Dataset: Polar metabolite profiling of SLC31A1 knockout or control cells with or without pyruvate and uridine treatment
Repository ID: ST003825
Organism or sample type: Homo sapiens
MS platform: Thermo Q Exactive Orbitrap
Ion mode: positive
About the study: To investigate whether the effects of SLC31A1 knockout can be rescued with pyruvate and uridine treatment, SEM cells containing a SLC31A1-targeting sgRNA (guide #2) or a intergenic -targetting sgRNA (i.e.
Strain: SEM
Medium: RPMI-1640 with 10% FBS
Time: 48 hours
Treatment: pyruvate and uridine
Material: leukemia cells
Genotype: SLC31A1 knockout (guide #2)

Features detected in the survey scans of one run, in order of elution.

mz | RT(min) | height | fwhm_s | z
507.026 | 11.83 | 1.1e5 | 18 | -
516.119 | 11.83 | 7.0e4 | 95 | -
292.066 | 11.83 | 4.8e4 | 20 | -
887.049 | 11.83 | 3.9e4 | 11 | -
315.067 | 11.85 | 1.7e5 | 15 | -
709.642 | 11.85 | 1.4e5 | 29 | 1
370.096 | 11.85 | 1.0e5 | 17 | -
994.102 | 11.85 | 1.0e5 | 26 | -
827.751 | 11.85 | 8.9e4 | 28 | -
310.008 | 11.85 | 6.6e4 | 9 | -
830.504 | 11.85 | 5.9e4 | 26 | -
548.974 | 11.85 | 3.7e4 | 14 | -
292.981 | 11.85 | 3.7e4 | 9 | -
695.097 | 11.85 | 3.4e4 | 11 | -
176.995 | 11.85 | 3.2e4 | 9 | -
205.154 | 11.85 | 3.0e4 | 9 | -
709.929 | 11.88 | 4.2e5 | 32 | -
710.072 | 11.88 | 4.0e5 | 29 | -
297.056 | 11.88 | 3.9e5 | 17 | 1
188.176 | 11.88 | 3.9e5 | 63 | 1
828.419 | 11.88 | 2.1e5 | 23 | -
710.358 | 11.88 | 1.9e5 | 28 | -
256.030 | 11.88 | 1.6e5 | 17 | -
455.023 | 11.88 | 1.2e5 | 12 | 1
215.016 | 11.88 | 1.1e5 | 11 | -
621.564 | 11.88 | 7.2e4 | 24 | -
274.041 | 11.88 | 6.8e4 | 15 | -
375.052 | 11.88 | 5.5e4 | 21 | -
207.061 | 11.88 | 4.5e4 | 21 | -
905.818 | 11.88 | 4.4e4 | 6 | -
175.180 | 11.88 | 3.9e4 | 63 | -
636.158 | 11.88 | 3.6e4 | 28 | -
304.023 | 11.88 | 3.6e4 | 18 | -
240.142 | 11.88 | 3.3e4 | 66 | -
709.786 | 11.90 | 3.0e5 | 34 | -
828.085 | 11.90 | 2.9e5 | 28 | 2
710.215 | 11.90 | 2.8e5 | 35 | -
363.066 | 11.90 | 2.4e5 | 12 | -
827.918 | 11.90 | 2.2e5 | 28 | 3
994.303 | 11.90 | 5.3e4 | 28 | -
830.337 | 11.90 | 5.1e4 | 26 | -
172.116 | 11.90 | 4.0e4 | 97 | -
243.026 | 11.90 | 3.9e4 | 17 | -
152.092 | 11.90 | 3.8e4 | 23 | -
301.066 | 11.90 | 3.7e4 | 15 | -
320.000 | 11.90 | 3.6e4 | 15 | -
435.978 | 11.90 | 3.4e4 | 6 | -
993.902 | 11.93 | 1.3e5 | 32 | -
828.753 | 11.93 | 1.1e5 | 17 | -
352.086 | 11.93 | 7.0e4 | 37 | -
345.049 | 11.93 | 5.1e4 | 21 | -
621.689 | 11.93 | 4.1e4 | 40 | -
236.998 | 11.93 | 4.1e4 | 35 | -
243.965 | 11.93 | 3.7e4 | 31 | -
646.142 | 11.93 | 3.4e4 | 45 | -
906.002 | 11.93 | 3.0e4 | 18 | -
993.501 | 11.95 | 1.8e5 | 37 | -
357.042 | 11.95 | 1.5e5 | 26 | -
455.102 | 11.95 | 9.2e4 | 61 | -
362.082 | 11.95 | 9.0e4 | 14 | -
398.994 | 11.95 | 8.2e4 | 17 | -
337.076 | 11.95 | 7.0e4 | 97 | -
341.002 | 11.95 | 6.7e4 | 20 | -
830.587 | 11.95 | 6.3e4 | 35 | -
585.127 | 11.95 | 5.9e4 | 24 | -
269.029 | 11.95 | 5.4e4 | 26 | -
146.081 | 11.95 | 5.2e4 | 467 | -
266.050 | 11.95 | 4.8e4 | 12 | -
405.064 | 11.95 | 4.1e4 | 72 | -
607.110 | 11.95 | 3.5e4 | 48 | -
567.115 | 11.95 | 3.1e4 | 95 | -
512.124 | 11.95 | 2.9e4 | 38 | -
383.021 | 11.98 | 3.7e5 | 18 | 1
507.053 | 11.98 | 4.1e4 | 31 | -
157.170 | 11.98 | 4.0e4 | 109 | -
371.059 | 11.98 | 3.7e4 | 77 | -
95.060 | 11.98 | 3.5e4 | 63 | -
258.110 | 12.00 | 3.2e5 | 6 | -
247.092 | 12.00 | 2.9e5 | 6 | -
321.092 | 12.00 | 2.5e5 | 6 | -
216.086 | 12.00 | 2.2e5 | 9 | -
257.077 | 12.00 | 2.1e5 | 6 | -
203.103 | 12.00 | 1.9e5 | 6 | -
275.087 | 12.00 | 1.5e5 | 6 | -
277.102 | 12.00 | 1.5e5 | 11 | -
348.069 | 12.00 | 1.3e5 | 6 | -
133.061 | 12.00 | 1.1e5 | 15 | -
649.096 | 12.00 | 7.8e4 | 18 | -
201.087 | 12.00 | 7.0e4 | 12 | -
233.077 | 12.00 | 6.8e4 | 11 | -
167.074 | 12.00 | 5.9e4 | 15 | -
168.085 | 12.00 | 4.5e4 | 120 | -
143.081 | 12.00 | 4.2e4 | 103 | -
202.071 | 12.00 | 4.1e4 | 15 | -
462.035 | 12.00 | 4.0e4 | 18 | -
168.065 | 12.00 | 3.8e4 | 107 | -
239.066 | 12.00 | 3.7e4 | 31 | -
183.076 | 12.00 | 3.5e4 | 37 | -
606.083 | 12.03 | 1.3e5 | 12 | -
621.439 | 12.03 | 6.9e4 | 32 | -
536.006 | 12.03 | 6.2e4 | 21 | -
438.095 | 12.03 | 5.9e4 | 77 | -
420.019 | 12.03 | 4.7e4 | 17 | -
618.146 | 12.03 | 4.1e4 | 61 | -
461.104 | 12.03 | 3.8e4 | 9 | -
515.101 | 12.03 | 3.3e4 | 77 | -
621.313 | 12.06 | 1.0e5 | 23 | -
337.135 | 12.06 | 3.7e4 | 23 | -
320.060 | 12.08 | 1.3e5 | 17 | -
488.124 | 12.08 | 1.3e5 | 84 | -
342.042 | 12.08 | 4.3e4 | 32 | -
423.076 | 12.08 | 4.1e4 | 58 | -
557.124 | 12.08 | 2.9e4 | 9 | -
483.991 | 12.11 | 1.6e5 | 20 | -
381.081 | 12.11 | 4.2e4 | 17 | -
397.097 | 12.11 | 3.4e4 | 14 | -
399.091 | 12.13 | 1.9e5 | 14 | -
463.071 | 12.13 | 1.7e5 | 18 | 1
405.043 | 12.13 | 1.6e5 | 15 | -
382.077 | 12.13 | 1.5e5 | 15 | -
208.045 | 12.13 | 6.8e4 | 63 | -
468.097 | 12.13 | 5.5e4 | 46 | -
404.046 | 12.13 | 4.1e4 | 17 | -
383.060 | 12.13 | 3.7e4 | 26 | -
546.989 | 12.13 | 3.0e4 | 9 | -
485.053 | 12.16 | 1.4e5 | 17 | 1
505.959 | 12.16 | 7.0e4 | 17 | -
493.079 | 12.16 | 5.9e4 | 35 | -
229.199 | 12.16 | 4.4e4 | 312 | -
427.024 | 12.16 | 3.9e4 | 12 | -
539.119 | 12.16 | 3.7e4 | 15 | -
263.087 | 12.18 | 2.1e5 | 12 | -
328.074 | 12.18 | 2.1e5 | 12 | -
351.150 | 12.18 | 4.2e4 | 12 | -
344.048 | 12.18 | 4.1e4 | 14 | -
321.044 | 12.18 | 3.8e4 | 41 | -
460.025 | 12.18 | 3.3e4 | 15 | -
198.149 | 12.18 | 3.2e4 | 345 | -
430.117 | 12.18 | 3.1e4 | 14 | -
409.058 | 12.18 | 2.9e4 | 26 | -
407.042 | 12.21 | 3.6e5 | 15 | 1
423.016 | 12.21 | 5.6e4 | 14 | -
508.129 | 12.21 | 3.8e4 | 23 | -
560.123 | 12.21 | 3.8e4 | 18 | -
367.049 | 12.21 | 3.3e4 | 18 | -
327.031 | 12.21 | 3.0e4 | 20 | -
489.086 | 12.23 | 4.2e4 | 32 | -
830.672 | 12.23 | 3.7e4 | 12 | -
189.160 | 12.26 | 2.2e5 | 17 | -
201.087 | 12.26 | 3.4e4 | 57 | -
398.090 | 12.26 | 3.1e4 | 26 | -
191.139 | 12.29 | 5.5e4 | 51 | -
433.059 | 12.31 | 4.4e4 | 55 | -
396.091 | 12.31 | 3.3e4 | 25 | -
732.178 | 12.31 | 3.1e4 | 18 | -
397.086 | 12.34 | 1.1e5 | 25 | -
284.196 | 12.34 | 4.4e4 | 148 | -
617.942 | 12.34 | 3.3e4 | 20 | -
601.123 | 12.36 | 7.0e4 | 32 | -
424.100 | 12.39 | 2.7e5 | 12 | 1
450.087 | 12.39 | 4.4e4 | 81 | -
630.147 | 12.39 | 4.1e4 | 28 | -
280.113 | 12.39 | 3.4e4 | 18 | -
160.133 | 12.39 | 3.0e4 | 139 | -
541.104 | 12.39 | 3.0e4 | 12 | -
453.086 | 12.44 | 9.6e4 | 29 | -
429.063 | 12.44 | 3.1e4 | 62 | -
549.109 | 12.46 | 3.5e4 | 83 | -
540.101 | 12.46 | 3.4e4 | 39 | -
116.071 | 12.49 | 4.0e5 | 20 | 1
249.108 | 12.49 | 1.7e5 | 9 | -
115.087 | 12.49 | 9.9e4 | 20 | -
475.068 | 12.49 | 8.7e4 | 37 | 1
445.097 | 12.49 | 4.9e4 | 18 | -
445.057 | 12.49 | 4.0e4 | 69 | -
531.097 | 12.49 | 3.7e4 | 69 | -
377.010 | 12.49 | 3.5e4 | 18 | -
339.054 | 12.52 | 3.0e5 | 14 | 1
446.093 | 12.52 | 1.5e5 | 20 | 1
369.248 | 12.52 | 1.3e5 | 25 | 1
440.102 | 12.52 | 5.3e4 | 22 | -
364.243 | 12.52 | 4.3e4 | 26 | -
535.092 | 12.52 | 3.5e4 | 51 | -
411.052 | 12.52 | 3.5e4 | 23 | -
433.038 | 12.52 | 3.2e4 | 35 | -
584.140 | 12.54 | 5.6e4 | 35 | -
384.112 | 12.54 | 5.5e4 | 14 | -
406.096 | 12.57 | 1.2e5 | 20 | 1
408.112 | 12.57 | 1.1e5 | 17 | -
380.081 | 12.57 | 1.0e5 | 17 | -
363.054 | 12.59 | 2.1e5 | 15 | 1
385.036 | 12.59 | 1.0e5 | 15 | -
503.064 | 12.59 | 5.5e4 | 42 | -
456.040 | 12.59 | 5.3e4 | 17 | -
345.043 | 12.59 | 4.6e4 | 12 | -
405.026 | 12.59 | 4.2e4 | 15 | -
401.010 | 12.59 | 4.2e4 | 12 | -
434.127 | 12.59 | 3.5e4 | 17 | -
377.031 | 12.62 | 5.3e4 | 17 | -
456.097 | 12.62 | 5.2e4 | 26 | -
511.090 | 12.62 | 3.1e4 | 48 | -
451.049 | 12.62 | 3.0e4 | 35 | -
551.125 | 12.64 | 5.1e4 | 18 | -
311.178 | 12.64 | 4.4e4 | 387 | -
210.196 | 12.64 | 3.4e4 | 260 | -
331.028 | 12.67 | 1.3e5 | 17 | -
598.067 | 12.67 | 9.6e4 | 14 | 1
405.008 | 12.67 | 8.9e4 | 14 | -
386.995 | 12.67 | 7.5e4 | 17 | -
603.022 | 12.67 | 3.3e4 | 11 | -
534.130 | 12.70 | 8.4e4 | 29 | -
396.075 | 12.70 | 5.7e4 | 20 | -
371.020 | 12.72 | 4.3e5 | 17 | 1
393.003 | 12.72 | 9.6e4 | 18 | -
394.096 | 12.72 | 5.5e4 | 20 | -
416.081 | 12.72 | 3.2e4 | 49 | -
347.071 | 12.75 | 1.4e5 | 12 | -
230.113 | 12.75 | 1.2e5 | 135 | -
498.108 | 12.75 | 6.8e4 | 69 | -
186.196 | 12.75 | 3.6e4 | 314 | -
152.016 | 12.75 | 2.9e4 | 155 | -
442.084 | 12.77 | 3.6e4 | 14 | -
144.102 | 12.80 | 1.6e5 | 25 | -
600.139 | 12.80 | 4.2e4 | 105 | -
161.128 | 12.85 | 4.2e5 | 22 | 1
520.104 | 12.85 | 5.6e4 | 22 | -
193.143 | 12.85 | 3.0e4 | 345 | -
519.097 | 12.88 | 3.8e4 | 68 | -
556.140 | 12.88 | 3.5e4 | 14 | -
102.074 | 12.93 | 4.3e4 | 71 | -
219.097 | 12.93 | 3.6e4 | 34 | -
368.080 | 12.93 | 3.5e4 | 46 | -
533.114 | 12.95 | 3.9e4 | 32 | -
383.018 | 12.95 | 3.6e4 | 37 | -
455.080 | 12.95 | 3.1e4 | 15 | -
339.054 | 12.98 | 1.5e5 | 29 | -
356.081 | 12.98 | 1.2e5 | 19 | -
172.982 | 12.98 | 7.2e4 | 23 | -
292.066 | 13.00 | 6.9e4 | 15 | -
373.036 | 13.00 | 3.3e4 | 35 | -
158.118 | 13.00 | 3.1e4 | 257 | -
386.092 | 13.00 | 3.0e4 | 20 | -
233.041 | 13.00 | 3.0e4 | 17 | -
391.047 | 13.03 | 4.3e4 | 19 | -
249.108 | 13.06 | 1.5e5 | 8 | -
234.982 | 13.06 | 9.4e4 | 22 | -
231.097 | 13.06 | 9.1e4 | 25 | -
247.093 | 13.06 | 3.8e4 | 32 | -
457.058 | 13.08 | 3.4e4 | 46 | -
338.071 | 13.18 | 1.5e5 | 20 | 1
343.026 | 13.18 | 1.0e5 | 15 | -
406.096 | 13.24 | 5.8e4 | 17 | -
248.168 | 13.24 | 4.3e4 | 46 | -
100.087 | 13.29 | 1.2e5 | 63 | -
347.071 | 13.31 | 7.9e4 | 15 | -
322.056 | 13.31 | 5.0e4 | 12 | -
552.120 | 13.31 | 3.9e4 | 20 | -
489.086 | 13.31 | 3.6e4 | 17 | -
382.013 | 13.31 | 3.6e4 | 17 | -
200.165 | 13.31 | 3.0e4 | 99 | -
247.165 | 13.34 | 3.3e5 | 51 | -
276.071 | 13.34 | 2.6e5 | 11 | 1
212.055 | 13.34 | 1.9e5 | 11 | -
385.071 | 13.34 | 8.0e4 | 14 | 1
660.170 | 13.34 | 6.1e4 | 8 | -
240.050 | 13.34 | 5.3e4 | 11 | -
339.102 | 13.34 | 5.3e4 | 9 | -
988.640 | 13.34 | 5.0e4 | 9 | -
362.029 | 13.34 | 4.5e4 | 14 | -
380.128 | 13.34 | 4.3e4 | 12 | -
681.095 | 13.34 | 4.0e4 | 6 | -
425.139 | 13.34 | 4.0e4 | 11 | -
166.050 | 13.34 | 3.9e4 | 26 | -
654.128 | 13.34 | 3.9e4 | 12 | -
176.034 | 13.34 | 3.5e4 | 14 | -
400.052 | 13.34 | 3.4e4 | 12 | -
129.018 | 13.34 | 3.3e4 | 17 | -
156.029 | 13.34 | 3.3e4 | 19 | -
344.036 | 13.34 | 3.2e4 | 14 | -
464.003 | 13.34 | 2.9e4 | 12 | -
83.060 | 13.36 | 3.8e5 | 48 | -
194.045 | 13.36 | 2.5e5 | 12 | 1
366.039 | 13.36 | 2.1e5 | 15 | 1
286.055 | 13.36 | 1.6e5 | 14 | 1
258.060 | 13.36 | 1.2e5 | 14 | -
441.133 | 13.36 | 6.6e4 | 11 | -
687.104 | 13.36 | 3.9e4 | 8 | -
388.021 | 13.36 | 3.5e4 | 17 | -
988.464 | 13.36 | 3.3e4 | 8 | -
152.034 | 13.36 | 3.0e4 | 28 | -
401.048 | 13.36 | 3.0e4 | 8 | -
407.053 | 13.36 | 2.9e4 | 17 | -
155.127 | 13.39 | 3.1e5 | 6 | -
481.081 | 13.39 | 6.7e4 | 23 | -
988.759 | 13.39 | 3.0e4 | 22 | -
203.103 | 13.42 | 3.1e5 | 51 | 1
249.108 | 13.42 | 2.7e5 | 6 | -
132.065 | 13.42 | 2.5e5 | 25 | -
147.076 | 13.42 | 1.6e5 | 23 | -
231.097 | 13.42 | 1.4e5 | 6 | -
216.086 | 13.42 | 9.1e4 | 6 | -
456.097 | 13.44 | 7.2e4 | 22 | 1
102.055 | 13.47 | 3.4e5 | 14 | -
443.093 | 13.49 | 3.0e4 | 19 | -
988.582 | 13.49 | 2.9e4 | 19 | -
459.074 | 13.55 | 5.1e4 | 73 | -
137.116 | 13.55 | 3.9e4 | 20 | -
89.071 | 13.55 | 3.6e4 | 188 | -
246.181 | 13.57 | 1.4e5 | 22 | 1
148.116 | 13.57 | 4.2e4 | 17 | -
84.081 | 13.60 | 4.4e4 | 25 | -
191.077 | 13.60 | 3.4e4 | 15 | -
154.124 | 13.62 | 9.6e4 | 22 | -
136.100 | 13.62 | 4.7e4 | 22 | -
199.091 | 13.62 | 4.5e4 | 23 | -
90.094 | 13.62 | 3.3e4 | 19 | -
349.039 | 13.67 | 7.3e4 | 20 | -
393.003 | 13.67 | 4.2e4 | 20 | -
366.065 | 13.70 | 3.3e5 | 17 | 1
386.995 | 13.70 | 4.1e4 | 17 | -
371.020 | 13.73 | 1.6e5 | 17 | 1
412.071 | 13.73 | 4.5e4 | 20 | -
779.604 | 13.80 | 5.6e4 | 23 | -
249.108 | 13.83 | 7.8e4 | 14 | -
401.031 | 13.85 | 4.4e4 | 26 | -
857.561 | 13.85 | 4.3e4 | 22 | -
560.106 | 13.88 | 6.0e4 | 22 | 1
70.065 | 13.91 | 1.0e5 | 6 | -
343.026 | 13.91 | 7.9e4 | 14 | -
321.044 | 13.91 | 4.8e4 | 14 | -
102.055 | 13.93 | 3.4e5 | 70 | -
714.805 | 13.93 | 8.3e4 | 19 | -
714.721 | 13.93 | 7.4e4 | 9 | -
779.877 | 13.93 | 3.4e4 | 14 | -
779.421 | 13.96 | 5.1e4 | 23 | -
179.064 | 13.96 | 3.6e4 | 281 | -
396.075 | 13.96 | 3.3e4 | 22 | -
185.118 | 13.98 | 5.3e4 | 9 | -
779.329 | 13.98 | 5.0e4 | 25 | -
175.110 | 14.01 | 3.4e5 | 9 | -
175.108 | 14.01 | 9.6e4 | 9 | -
714.638 | 14.01 | 8.2e4 | 20 | -
714.470 | 14.01 | 5.4e4 | 14 | -
159.149 | 14.01 | 4.3e4 | 309 | -
279.093 | 14.01 | 3.1e4 | 218 | -
132.065 | 14.03 | 2.4e5 | 28 | -
175.179 | 14.03 | 1.5e5 | 11 | -
253.096 | 14.03 | 1.0e5 | 25 | -
175.106 | 14.03 | 6.1e4 | 11 | -
627.117 | 14.03 | 5.1e4 | 14 | -
779.693 | 14.03 | 4.6e4 | 32 | -
175.103 | 14.03 | 4.4e4 | 23 | -
391.051 | 14.03 | 3.5e4 | 25 | -
155.107 | 14.03 | 2.9e4 | 324 | -
70.065 | 14.06 | 2.7e5 | 22 | -
116.071 | 14.06 | 1.4e5 | 32 | -
184.130 | 14.06 | 1.3e5 | 26 | -
129.139 | 14.06 | 1.3e5 | 45 | -
157.108 | 14.06 | 7.7e4 | 22 | -
779.512 | 14.06 | 6.9e4 | 32 | -
779.785 | 14.06 | 6.5e4 | 12 | -
73.063 | 14.06 | 5.0e4 | 14 | -
142.123 | 14.06 | 3.2e4 | 299 | -
212.164 | 14.06 | 2.9e4 | 350 | -
175.111 | 14.09 | 4.0e5 | 25 | -
83.060 | 14.09 | 3.5e5 | 29 | -
175.127 | 14.09 | 3.5e5 | 22 | -
175.112 | 14.09 | 2.6e5 | 19 | -
175.131 | 14.09 | 7.7e4 | 18 | -
179.090 | 14.09 | 5.6e4 | 22 | -
393.289 | 14.09 | 4.7e4 | 461 | -
74.023 | 14.09 | 4.4e4 | 18 | -
187.131 | 14.09 | 4.2e4 | 22 | -
185.061 | 14.09 | 3.2e4 | 18 | -
207.109 | 14.11 | 1.3e5 | 22 | -
185.136 | 14.11 | 7.9e4 | 23 | -
238.115 | 14.11 | 7.4e4 | 23 | -
313.143 | 14.11 | 5.0e4 | 461 | -
213.075 | 14.11 | 4.7e4 | 23 | -
175.134 | 14.11 | 4.4e4 | 22 | -
371.210 | 14.11 | 3.7e4 | 15 | -
248.123 | 14.11 | 3.5e4 | 45 | -
219.082 | 14.14 | 1.9e5 | 22 | -
175.058 | 14.14 | 1.4e5 | 17 | -
138.105 | 14.14 | 8.8e4 | 17 | -
219.109 | 14.14 | 7.0e4 | 22 | -
75.075 | 14.14 | 5.1e4 | 14 | -
714.554 | 14.14 | 4.8e4 | 29 | -
177.119 | 14.14 | 4.4e4 | 20 | -
235.056 | 14.14 | 4.3e4 | 25 | -
445.977 | 14.14 | 3.7e4 | 68 | -
175.136 | 14.14 | 3.6e4 | 9 | -
154.061 | 14.14 | 3.1e4 | 330 | -
131.129 | 14.14 | 3.1e4 | 20 | -
175.129 | 14.16 | 1.4e5 | 26 | -
229.091 | 14.16 | 4.0e4 | 23 | -
175.144 | 14.16 | 3.8e4 | 22 | -
214.180 | 14.16 | 3.5e4 | 266 | -
87.079 | 14.16 | 3.2e4 | 23 | -
222.112 | 14.16 | 3.1e4 | 137 | -
